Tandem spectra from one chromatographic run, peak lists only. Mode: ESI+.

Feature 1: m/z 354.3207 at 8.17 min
strong (>30%): 125.001 184.074 264.271
medium (5-30%): 86.098 185.080 236.238 265.273
weak (<5%): 67.053 82.066 93.069 95.087 98.985 166.065

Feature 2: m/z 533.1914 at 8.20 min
strong (>30%): 161.097 231.175 382.184
medium (5-30%): 162.099 175.113 184.081 189.127 232.177 264.274 339.248 362.258 371.265 383.185 384.184

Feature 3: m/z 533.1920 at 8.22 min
strong (>30%): 161.097 231.177 382.183
medium (5-30%): 175.113 222.031 232.178 259.119 262.921 283.189 291.238 339.258 362.259 383.188 384.188

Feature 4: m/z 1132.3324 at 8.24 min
strong (>30%): 725.558 726.561
medium (5-30%): 703.581 704.591 727.582 753.588 780.545 781.557 807.622 808.572 809.657

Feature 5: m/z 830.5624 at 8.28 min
strong (>30%): 184.075 647.496 771.490 830.565
medium (5-30%): 86.098 95.090 146.984 576.245 648.503 649.519 652.589 772.489 774.572 776.603

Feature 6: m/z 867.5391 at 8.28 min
strong (>30%): 867.544
medium (5-30%): 184.075 204.085 371.766 605.558 666.486 725.559 726.555 747.496 753.601 781.561 806.568 807.577 808.574

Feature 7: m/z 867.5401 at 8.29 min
strong (>30%): 867.541
medium (5-30%): 133.086 184.074 605.560 725.558 747.497 780.548 806.550 807.562 808.596 809.643 810.595 864.517
weak (<5%): 807.641

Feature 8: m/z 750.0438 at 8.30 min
strong (>30%): 361.274 385.276 392.290
medium (5-30%): 184.074 362.279 364.260 386.277 484.282 605.542 611.534 612.536 694.515 725.555 748.528

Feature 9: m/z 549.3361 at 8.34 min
strong (>30%): 549.341
medium (5-30%): 193.082
weak (<5%): 126.005 184.075 313.208 341.169 353.124 369.205 379.173 547.387

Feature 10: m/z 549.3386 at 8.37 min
strong (>30%): 549.341
medium (5-30%): 184.071 295.199 313.209 331.215 343.194 513.352
weak (<5%): 251.121 369.205 433.292 478.325 489.292

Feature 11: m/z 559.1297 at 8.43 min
strong (>30%): 559.130
medium (5-30%): 283.193
weak (<5%): 109.106 119.086 207.036 223.064 281.173 299.067 301.065 335.189 339.248 357.081 358.070 557.385

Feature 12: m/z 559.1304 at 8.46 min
strong (>30%): 559.128
weak (<5%): 184.075 286.021 367.222 506.356

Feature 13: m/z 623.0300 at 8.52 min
strong (>30%): 540.006 623.029
medium (5-30%): 331.954 351.963 393.970 413.977 415.973 455.986 475.993 477.989 541.001 558.017
weak (<5%): 125.992 353.961

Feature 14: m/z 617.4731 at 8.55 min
strong (>30%): 477.988 540.004 558.014 615.458 617.475
medium (5-30%): 331.958 393.968 413.978 415.968 455.987 475.989 599.461 610.529 614.448

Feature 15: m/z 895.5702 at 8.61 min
strong (>30%): 895.570
medium (5-30%): 146.986 367.173 650.582 725.563 774.576 778.548 780.547 781.551 807.564 828.556 833.653 834.648 835.655

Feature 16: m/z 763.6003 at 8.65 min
strong (>30%): 184.074 760.575
medium (5-30%): 185.077 625.519 759.570 760.635 761.581
weak (<5%): 186.079 626.516

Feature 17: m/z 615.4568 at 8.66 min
strong (>30%): 615.459
medium (5-30%): 613.440
weak (<5%): 184.077 331.226 337.233 599.467 600.467 612.424 613.347

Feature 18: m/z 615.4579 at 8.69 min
strong (>30%): 615.457
medium (5-30%): 337.236 613.450
weak (<5%): 89.059 108.056 135.116 147.100 339.245 352.177 597.445 599.461 610.717 613.328

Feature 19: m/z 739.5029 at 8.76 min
strong (>30%): 601.517
medium (5-30%): 164.009 177.113 184.074 597.489 602.525 603.529 695.458
weak (<5%): 89.061 101.060 133.085 145.123 189.149 296.189

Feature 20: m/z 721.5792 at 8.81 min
strong (>30%): 184.073 361.274
medium (5-30%): 93.070 121.102 175.150 203.180 269.226 279.271 362.277 364.259 542.487 577.510 583.507 666.484

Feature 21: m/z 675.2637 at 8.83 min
strong (>30%): 407.143 675.261
medium (5-30%): 184.074 359.218 408.142 637.432 673.192
weak (<5%): 89.062 133.088 205.988 216.925 401.121 631.641 672.529

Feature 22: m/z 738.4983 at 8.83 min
strong (>30%): 601.519 602.521
medium (5-30%): 89.062 164.009 184.075 337.271 597.481 599.505 738.502
weak (<5%): 103.080 147.100 600.503 603.537 695.455

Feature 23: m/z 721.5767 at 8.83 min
strong (>30%): 361.274 364.261
medium (5-30%): 184.073 362.277 484.283 583.509 584.508
weak (<5%): 185.078 203.182 279.268 365.262 438.295 577.510 666.481

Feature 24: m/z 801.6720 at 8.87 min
strong (>30%): 184.074
medium (5-30%): 146.982 185.077 623.501 745.475 747.492
weak (<5%): 621.490 748.497 799.663

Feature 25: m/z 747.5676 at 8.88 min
strong (>30%): 184.074 361.274 603.529
medium (5-30%): 120.967 133.088 164.009 203.180 362.279 390.275 568.502 604.539 609.525 610.534 703.468

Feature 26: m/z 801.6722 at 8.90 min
strong (>30%): 184.074
medium (5-30%): 146.983 185.077 623.496 747.490
weak (<5%): 601.519 621.483 624.504 745.475

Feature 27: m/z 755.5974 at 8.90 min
strong (>30%): 184.074
medium (5-30%): 185.077 361.272

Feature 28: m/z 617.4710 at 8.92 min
strong (>30%): 540.005 615.458 617.471
medium (5-30%): 331.951 337.237 339.249 351.960 393.973 415.977 475.988 477.989 558.015
weak (<5%): 335.222 455.978

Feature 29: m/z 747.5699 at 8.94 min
strong (>30%): 184.074 361.275
medium (5-30%): 119.086 121.102 185.076 203.180 362.275 387.290 390.279 602.522 603.527 609.522 703.463
weak (<5%): 93.070

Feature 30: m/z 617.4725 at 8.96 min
strong (>30%): 540.004 615.458 617.473
medium (5-30%): 264.269 337.235 339.250 351.960 393.971 413.975 415.971 455.985 475.994 477.992 558.016

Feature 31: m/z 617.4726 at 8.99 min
strong (>30%): 617.474
medium (5-30%): 337.235 338.240 339.249 475.993 477.985 540.002 558.014 615.456
weak (<5%): 351.964 393.970 413.978 415.970 455.994

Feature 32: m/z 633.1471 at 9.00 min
strong (>30%): 633.148
weak (<5%): 73.049 159.139 199.093 223.063 225.062 281.044 283.049 291.160 333.165 356.072 357.065 358.067 629.474

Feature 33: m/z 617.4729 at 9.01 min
strong (>30%): 617.475
medium (5-30%): 337.234 338.238 339.252 340.256 475.992 477.990 540.006 558.014 615.453
weak (<5%): 264.264 331.950 413.977 415.974

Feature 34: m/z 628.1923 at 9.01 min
strong (>30%): 223.064 355.071 356.071
medium (5-30%): 73.048 224.064 267.000 281.053 285.012 299.061 341.013 357.068 359.029 371.102 429.083

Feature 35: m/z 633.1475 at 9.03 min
strong (>30%): 633.149
medium (5-30%): 356.073 357.070
weak (<5%): 184.077 224.067 257.059 285.001 300.056 355.070 358.070 362.169 373.104 374.097

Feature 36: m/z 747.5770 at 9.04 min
strong (>30%): 184.074 361.274
medium (5-30%): 95.087 121.102 185.078 203.179 362.279 387.289 388.292 390.276 603.528 609.521
weak (<5%): 292.299 305.284

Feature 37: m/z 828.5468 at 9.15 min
strong (>30%): 184.074 645.482 769.475 828.549
medium (5-30%): 86.098 146.983 623.502 646.484 647.486 770.477 771.483 774.574
weak (<5%): 133.087 649.518

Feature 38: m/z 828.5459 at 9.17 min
strong (>30%): 146.983 184.074 645.484 646.486 769.475 770.480 828.548
medium (5-30%): 86.098 623.502 624.506 647.491 649.515 771.480
weak (<5%): 774.569

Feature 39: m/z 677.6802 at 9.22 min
strong (>30%): 184.074 338.342
medium (5-30%): 185.077 303.304 321.316 339.345

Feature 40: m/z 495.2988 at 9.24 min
strong (>30%): 495.299
medium (5-30%): 184.074 493.231
weak (<5%): 123.041 137.058 273.149 367.171 493.281

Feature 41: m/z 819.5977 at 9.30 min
strong (>30%): 184.074
medium (5-30%): 185.077 186.077 806.565 815.697 816.699 817.699 819.606
weak (<5%): 807.574 815.553 816.543 816.578 817.589

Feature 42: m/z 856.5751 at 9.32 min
strong (>30%): 184.074 673.515 797.504 856.580
medium (5-30%): 86.097 146.983 185.077 671.509 674.512 790.570 795.486 796.481 798.508 854.555

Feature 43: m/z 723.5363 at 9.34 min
strong (>30%): 184.075 540.473 541.477 664.465 665.468 723.537
medium (5-30%): 86.096 146.986 337.275 361.271 542.483 585.521 586.530 679.464

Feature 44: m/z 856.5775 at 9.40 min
strong (>30%): 184.074 673.516 674.519 797.508 798.506 856.581
medium (5-30%): 86.097 146.981 651.531 671.510 790.569 795.491 799.523 854.561

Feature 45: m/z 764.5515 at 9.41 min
strong (>30%): 184.074
medium (5-30%): 185.078 761.579 764.553
weak (<5%): 762.599

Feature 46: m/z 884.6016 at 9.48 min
strong (>30%): 884.604
medium (5-30%): 828.543
weak (<5%): 133.086 151.089 177.111 184.076 267.000 283.019 283.999 305.984 804.519 816.601 817.585 882.471

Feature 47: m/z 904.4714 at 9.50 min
strong (>30%): 305.979 904.477
medium (5-30%): 178.120 184.069 303.980 306.983 307.984 645.484 724.549 802.522 833.653 835.657 836.676 902.469

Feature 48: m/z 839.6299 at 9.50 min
strong (>30%): 184.074
medium (5-30%): 185.077 186.078 835.600 836.603
weak (<5%): 837.609

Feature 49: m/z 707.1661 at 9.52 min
strong (>30%): 184.074 707.165
medium (5-30%): 185.077
weak (<5%): 186.079

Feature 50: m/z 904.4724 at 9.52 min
strong (>30%): 305.980 904.478
medium (5-30%): 306.983 602.248 804.561 835.677
weak (<5%): 184.073 283.016 307.980 441.302 648.240 766.534 870.607 901.536

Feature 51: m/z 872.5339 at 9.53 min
strong (>30%): 184.076 745.474 804.544 805.550
medium (5-30%): 177.113 253.158 526.329 621.480 746.480 747.505 806.564 807.572 816.593 872.536

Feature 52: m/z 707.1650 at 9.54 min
strong (>30%): 184.074
medium (5-30%): 185.077 707.164
weak (<5%): 186.080

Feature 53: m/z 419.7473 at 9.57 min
strong (>30%): 125.002 184.075 211.025
medium (5-30%): 86.098 149.023 182.999 193.031 201.007 219.032 223.025 303.092 359.166 361.171 417.221

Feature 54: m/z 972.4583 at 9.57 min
strong (>30%): 745.478 804.545 805.548
medium (5-30%): 147.107 184.073 325.004 746.483 806.565 807.572
weak (<5%): 312.156 621.469 632.639 656.284 904.491

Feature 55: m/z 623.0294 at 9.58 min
strong (>30%): 540.005 623.029
medium (5-30%): 125.994 331.953 393.968 413.976 415.972 455.985 475.994 477.986 541.009 558.014
weak (<5%): 351.957 619.479

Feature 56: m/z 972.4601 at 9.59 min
strong (>30%): 804.548 805.547
medium (5-30%): 745.474 746.489 806.560
weak (<5%): 178.113 251.184 526.323 621.492 638.334 773.520 833.603 857.581

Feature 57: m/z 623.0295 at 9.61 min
strong (>30%): 540.003 623.030
medium (5-30%): 393.968 413.982 455.984 475.995 477.987 558.014
weak (<5%): 291.939 351.960 457.985 541.011 559.022 619.482

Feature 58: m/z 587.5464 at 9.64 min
strong (>30%): 587.547
medium (5-30%): 529.459 558.016 585.435
weak (<5%): 432.380 585.485

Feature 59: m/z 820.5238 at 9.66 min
strong (>30%): 184.074
medium (5-30%): 146.981 185.077 186.077 757.511 758.509 759.529 804.544 816.581 817.578 818.594
weak (<5%): 133.088 633.535 820.527

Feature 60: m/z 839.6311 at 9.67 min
strong (>30%): 184.074 835.598 836.604
medium (5-30%): 185.078 837.606 837.672 839.633
weak (<5%): 89.061 804.558

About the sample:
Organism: Homo sapiens
Mass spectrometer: maXis
Study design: Stool and serum metabolomes of patients with inflammatory bowel disease (Crohn's disease, ulcerative colitis) and healthy controls were profiled by untargeted LC-MS/MS. The design compares disease groups and sample types to find molecular signatures of Crohn's disease location and severity.
Preparation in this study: Stool extracted overnight at 4 C in 70% methanol with sulfamethoxazole standard, diluted 1:4; Kinetex C18 UPLC, Bruker maxis qTOF, positive mode, data-dependent MS2.
This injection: material: blood serum; clinical group: inflammatory bowel disease
Dataset: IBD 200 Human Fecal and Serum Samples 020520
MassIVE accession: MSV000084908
